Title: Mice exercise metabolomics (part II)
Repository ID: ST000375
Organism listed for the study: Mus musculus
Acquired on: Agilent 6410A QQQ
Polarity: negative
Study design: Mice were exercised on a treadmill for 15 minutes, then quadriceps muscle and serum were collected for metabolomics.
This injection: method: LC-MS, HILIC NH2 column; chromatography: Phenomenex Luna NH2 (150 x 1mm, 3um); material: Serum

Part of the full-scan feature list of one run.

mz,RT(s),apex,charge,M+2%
489.275,731,9.1e2,-,-
513.295,731,8.9e2,1,-
277.052,731,7.6e2,-,-
460.227,731,7.2e2,-,-
364.891,732,8.1e2,-,-
271.162,733,9.0e2,-,-
529.291,733,8.2e2,-,-
486.249,733,7.8e2,-,-
235.183,733,7.8e2,-,-
130.997,733,7.4e2,-,-
347.089,734,1.2e3,-,-
292.892,734,8.7e2,-,-
262.059,734,7.4e2,-,-
501.267,735,1.3e3,-,-
129.093,735,8.1e2,-,-
330.920,736,1.7e3,1,-
194.908,736,1.6e3,-,-
263.059,737,1.5e3,-,-
208.073,737,1.1e3,-,-
417.076,737,1.1e3,-,-
292.896,738,1.1e3,-,-
505.267,739,7.3e2,-,-
330.085,740,1.3e3,-,-
317.095,740,9.7e2,-,-
212.932,740,8.0e2,-,-
209.066,740,7.9e2,-,-
339.036,741,2.2e3,-,-
285.100,741,1.7e3,-,-
417.070,741,9.5e2,-,-
333.108,741,7.5e2,-,-
290.910,741,7.3e2,-,-
276.052,742,1.3e3,-,-
326.025,742,1.1e3,-,-
195.034,743,1.4e3,-,-
143.108,743,1.4e3,-,-
314.909,743,9.5e2,-,-
515.284,743,9.3e2,-,-
304.063,743,7.5e2,-,-
214.918,744,7.8e2,-,-
174.060,745,7.3e2,-,-
505.276,745,7.2e2,-,-
316.063,746,1.2e3,-,-
212.928,746,1.1e3,-,-
310.902,746,7.5e2,-,-
259.922,746,7.4e2,-,-
252.981,747,8.9e2,-,-
255.823,747,8.7e2,-,-
461.270,747,7.8e2,-,-
211.934,748,1.1e3,-,-
196.904,748,8.0e2,-,-
235.182,748,7.8e2,-,-
284.267,749,8.5e2,-,-
134.866,750,1.4e3,-,-
177.039,750,7.7e2,-,-
250.983,752,2.1e3,-,-
330.082,752,1.3e3,-,-
271.161,752,8.4e2,-,-
270.934,752,7.7e2,-,-
347.092,753,1.3e3,-,-
164.836,754,1.1e3,-,-
177.034,754,9.0e2,-,-
174.832,755,9.6e2,-,-
212.932,755,8.6e2,-,-
129.094,755,8.5e2,-,-
262.062,756,8.6e2,-,-
170.835,757,1.9e3,-,-
489.279,757,1.2e3,-,-
130.993,757,9.6e2,-,-
268.901,757,9.5e2,-,-
169.835,757,8.2e2,-,-
444.245,757,7.5e2,-,-
121.031,758,1.0e3,-,-
227.206,758,9.6e2,-,-
356.996,758,7.7e2,-,-
176.047,759,1.5e3,-,-
366.888,760,8.7e2,-,-
310.902,760,7.9e2,-,-
209.069,761,8.3e2,-,-
333.106,761,8.3e2,-,-
173.960,762,1.2e3,-,-
417.078,762,1.1e3,1,-
513.294,762,9.7e2,-,-
333.114,762,7.5e2,-,-
193.057,763,1.3e3,-,-
289.097,763,7.1e2,-,-
271.157,765,8.1e2,-,-
194.906,766,1.8e3,-,-
327.019,766,1.7e3,-,-
174.957,767,1.9e3,-,-
256.238,767,1.4e3,-,-
199.171,767,8.4e2,-,-
517.273,767,7.6e2,-,-
164.838,768,1.2e3,-,-
488.279,768,7.7e2,-,-
235.185,768,7.5e2,-,-
134.866,769,1.4e3,-,-
388.133,769,1.4e3,-,-
330.927,769,1.4e3,-,-
332.917,769,8.3e2,-,-
263.058,770,1.4e3,-,-
663.347,770,7.8e2,-,-
143.110,771,1.2e3,-,-
326.027,771,1.1e3,-,-
253.018,771,8.3e2,-,-
212.933,772,1.1e3,-,-
250.042,772,9.5e2,-,-
290.909,772,8.0e2,-,-
230.985,772,7.9e2,-,-
201.805,772,7.4e2,-,-
255.828,773,1.1e3,-,-
311.910,773,8.0e2,-,-
314.907,774,1.3e3,-,-
257.821,775,1.1e3,-,-
330.922,776,1.8e3,-,-
336.900,776,1.5e3,-,-
171.140,777,1.5e3,-,-
195.035,777,1.5e3,-,-
326.031,777,8.1e2,-,-
304.065,777,7.5e2,-,-
214.917,778,1.2e3,-,-
208.072,778,8.5e2,-,-
270.940,778,8.1e2,-,-
130.994,778,7.7e2,-,-
444.243,778,7.6e2,-,-
366.887,779,1.2e3,-,-
288.071,779,1.1e3,-,-
317.096,779,8.7e2,-,-
529.290,780,9.5e2,-,-
347.095,780,8.8e2,-,-
289.911,781,9.6e2,-,-
227.202,781,9.4e2,-,-
486.255,781,8.3e2,-,-
263.054,782,1.3e3,-,-
169.837,782,7.5e2,-,-
194.908,783,2.0e3,-,-
168.839,783,1.3e3,-,-
163.841,783,8.3e2,-,-
219.849,783,7.6e2,-,-
331.109,784,1.8e3,-,-
433.292,784,7.4e2,-,-
132.870,785,1.4e3,-,-
121.033,785,7.8e2,-,-
161.844,786,1.7e3,-,-
136.893,786,1.6e3,-,-
317.100,786,9.0e2,-,-
209.067,786,8.3e2,-,-
330.929,787,1.5e3,-,-
211.933,787,1.1e3,-,-
174.062,787,8.0e2,-,-
276.049,788,1.1e3,-,-
255.822,788,1.1e3,-,-
347.092,788,9.6e2,-,-
219.845,788,7.7e2,-,-
159.847,789,1.6e3,-,-
196.906,789,9.1e2,-,-
248.046,790,2.0e3,-,-
177.036,790,9.9e2,-,-
316.068,790,9.4e2,-,-
257.927,790,8.8e2,-,-
288.069,790,8.7e2,-,-
515.289,790,8.5e2,-,-
417.072,790,8.3e2,-,-
196.903,792,1.0e3,-,-
341.032,792,8.3e2,-,-
311.909,792,7.8e2,-,-
194.906,793,2.0e3,-,-
193.056,793,1.4e3,-,-
289.908,793,1.1e3,-,-
271.161,793,7.5e2,-,-
364.890,794,2.0e3,-,-
503.275,794,1.5e3,-,-
268.903,794,1.4e3,-,-
433.296,794,9.0e2,-,-
214.915,795,1.5e3,-,-
486.250,795,7.8e2,-,-
519.273,795,7.2e2,-,-
487.285,796,2.2e3,-,-
339.045,798,1.9e3,-,-
161.852,798,1.7e3,-,-
276.059,798,8.7e2,-,-
345.098,799,1.8e3,1,-
310.911,799,1.4e3,-,-
119.031,799,1.3e3,-,-
196.913,799,1.2e3,-,-
268.912,799,1.2e3,-,-
115.086,799,9.5e2,-,-
488.287,799,9.0e2,-,-
250.988,800,1.6e3,-,-
417.078,800,9.2e2,-,-
257.931,800,8.4e2,-,-
209.074,800,7.9e2,-,-
517.285,801,7.3e2,-,-
314.913,802,9.9e2,-,-
311.917,802,7.6e2,-,-
341.035,804,1.0e3,-,-
250.983,805,1.9e3,-,-
1040.039,805,1.3e3,-,-
285.099,805,1.2e3,-,-
967.003,806,2.2e3,-,-
635.359,807,1.4e3,-,-
